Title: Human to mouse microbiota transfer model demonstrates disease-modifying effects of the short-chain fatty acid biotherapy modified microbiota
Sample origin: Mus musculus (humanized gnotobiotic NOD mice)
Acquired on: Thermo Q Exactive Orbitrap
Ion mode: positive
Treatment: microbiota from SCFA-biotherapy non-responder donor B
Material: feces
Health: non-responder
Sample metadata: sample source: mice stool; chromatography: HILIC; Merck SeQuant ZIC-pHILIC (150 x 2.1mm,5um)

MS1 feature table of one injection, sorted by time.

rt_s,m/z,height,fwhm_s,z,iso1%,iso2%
614,204.0566,3.9e6,12,-,-,-
614,362.1073,3.0e6,15,-,-,-
614,226.1190,2.6e6,20,-,-,-
614,453.1597,1.5e6,15,-,-,-
614,250.0808,1.5e6,7,-,-,-
614,358.1128,1.2e6,7,-,-,-
615,430.1812,1.7e6,11,-,-,-
615,138.0550,1.5e6,21,-,-,-
615,354.1667,1.5e6,7,-,-,-
615,452.1681,1.4e6,10,-,-,-
616,258.1455,3.1e6,23,-,-,-
616,348.1292,1.6e6,48,-,-,-
616,368.1553,1.2e6,13,-,-,-
617,284.1365,6.0e6,14,-,-,-
617,222.0879,3.6e6,23,-,-,-
617,219.0977,1.9e6,29,-,-,-
617,465.1962,1.9e6,14,-,-,-
617,115.0756,1.6e6,37,-,-,-
617,110.0602,1.5e6,23,-,-,-
617,341.2634,1.4e6,5,-,-,-
617,399.1492,1.2e6,25,-,-,-
618,431.1789,4.3e6,10,-,-,-
618,371.1807,1.4e6,14,-,-,-
618,433.1941,1.2e6,15,-,-,-
618,385.1618,1.2e6,47,-,-,-
618,188.0558,1.2e6,16,-,-,-
618,263.0647,1.2e6,15,-,-,-
618,133.0862,1.1e6,15,-,-,-
618,215.0928,1.1e6,45,-,-,-
619,406.1831,4.8e6,25,-,-,-
619,198.0879,4.7e6,25,-,-,-
619,274.0926,3.3e6,35,-,-,-
619,218.0929,3.0e6,18,-,-,-
619,273.1170,2.5e6,31,-,-,-
619,229.1018,2.4e6,13,-,-,-
619,201.0767,1.7e6,24,-,-,-
619,353.1542,1.4e6,20,-,-,-
620,375.1762,2.8e6,23,-,-,-
620,206.0451,2.5e6,10,-,-,-
620,184.1085,2.2e6,10,-,-,-
620,151.0968,1.9e6,19,-,-,-
620,266.1867,1.6e6,26,-,-,-
620,204.1588,1.5e6,9,-,-,-
620,141.1139,1.2e6,35,-,-,-
620,351.1552,1.1e6,8,-,-,-
621,115.0867,4.5e6,12,-,-,-
621,192.0871,3.8e6,35,-,-,-
621,178.0614,3.4e6,15,-,-,-
621,377.1018,2.0e6,12,-,-,-
621,325.1621,1.6e6,19,-,-,-
621,408.1433,1.4e6,7,-,-,-
621,165.0763,1.4e6,13,-,-,-
621,318.1675,4.0e6,13,-,-,-
621,299.1605,1.5e6,20,-,-,-
621,199.0717,1.5e6,17,-,-,-
621,401.1674,1.4e6,45,-,-,-
621,396.1836,1.2e6,13,-,-,-
621,298.1502,1.2e6,19,-,-,-
621,287.1729,1.1e6,11,-,-,-
622,204.0496,5.4e6,8,-,-,-
622,212.1042,3.4e6,12,-,-,-
622,196.0045,2.3e6,14,-,-,-
622,399.0841,1.5e6,12,-,-,-
622,321.1065,1.3e6,19,-,-,-
623,304.1203,2.8e6,16,-,-,-
623,167.5995,2.2e6,9,-,-,-
623,328.1244,2.1e6,15,-,-,-
623,447.2164,1.8e6,15,-,-,-
623,218.0487,1.7e6,21,-,-,-
623,304.1834,1.4e6,37,-,-,-
623,266.1748,1.2e6,13,-,-,-
624,309.1447,3.8e6,21,-,-,-
624,305.1172,2.6e6,11,-,-,-
624,209.1290,1.8e6,16,-,-,-
624,372.1776,1.7e6,7,-,-,-
624,313.1762,1.2e6,30,-,-,-
625,323.1242,2.8e6,21,-,-,-
625,294.0956,2.6e6,12,-,-,-
625,255.1071,1.5e6,36,-,-,-
625,358.1124,1.5e6,26,-,-,-
625,243.0974,1.2e6,19,-,-,-
626,287.1440,1.5e6,11,-,-,-
627,271.1655,1.9e6,14,-,-,-
627,133.0998,1.8e6,17,-,-,-
627,285.1445,1.4e6,45,-,-,-
627,189.1239,1.4e6,12,-,-,-
628,241.1187,2.7e6,35,-,-,-
628,154.0844,2.3e6,12,-,-,-
628,243.6560,1.9e6,15,-,-,-
628,314.1386,1.7e6,10,-,-,-
628,343.2019,1.4e6,7,-,-,-
629,204.1030,6.0e6,30,-,-,-
629,260.1609,5.4e6,15,-,-,-
629,434.2752,3.6e6,22,1,25,-
629,467.2518,3.5e6,13,-,-,-
629,263.1968,2.7e6,11,-,-,-
629,232.1297,2.5e6,51,-,-,-
629,188.1035,2.5e6,24,-,-,-
629,221.0926,2.1e6,38,-,-,-
629,193.1423,1.6e6,39,-,-,-
